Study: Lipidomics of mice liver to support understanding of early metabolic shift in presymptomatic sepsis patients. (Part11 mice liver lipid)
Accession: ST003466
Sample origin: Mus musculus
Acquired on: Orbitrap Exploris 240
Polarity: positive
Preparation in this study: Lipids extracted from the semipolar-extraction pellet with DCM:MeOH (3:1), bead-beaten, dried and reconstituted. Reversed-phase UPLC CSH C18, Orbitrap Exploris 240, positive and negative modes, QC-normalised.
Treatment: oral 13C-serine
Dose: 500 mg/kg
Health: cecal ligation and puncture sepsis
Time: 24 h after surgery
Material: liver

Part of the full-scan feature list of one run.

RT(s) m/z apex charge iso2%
722 759.638 1.3e6 1 33
722 772.621 3.6e5 1 14
725 778.577 1.9e5 1 19
725 1013.268 1.4e5 1 -
725 782.570 9.9e5 1 21
725 1012.268 1.3e5 - -
726 985.237 3.0e5 1 53
727 984.237 3.0e5 - -
733 1044.204 1.4e5 1 104
735 418.880 1.4e5 - -
736 595.470 2.8e5 - -
738 523.451 2.0e5 - -
749 232.928 1.6e5 - -
749 617.514 1.2e5 1 -
749 668.263 1.2e5 - -
750 920.329 3.9e5 - -
750 664.579 2.3e5 - -
750 922.329 2.1e5 - -
750 950.360 1.8e5 1 -
750 690.603 1.4e5 - -
751 676.588 5.4e5 1 -
751 754.575 1.2e5 - -
752 811.602 5.9e5 - -
752 813.675 5.7e5 1 11
752 921.332 2.9e5 - -
752 728.560 2.1e5 1 -
753 758.570 3.2e5 - -
753 826.574 1.4e5 - -
753 923.329 1.3e5 - -
753 908.559 1.2e5 - -
753 949.361 2.2e5 - -
753 948.360 2.1e5 - -
753 826.632 1.6e5 - -
753 878.586 1.4e5 - -
754 810.599 1.2e6 - -
754 812.672 1.1e6 - -
754 872.569 2.6e5 1 28
755 203.086 2.2e5 - -
755 203.081 1.3e5 - -
755 413.785 1.2e5 - -
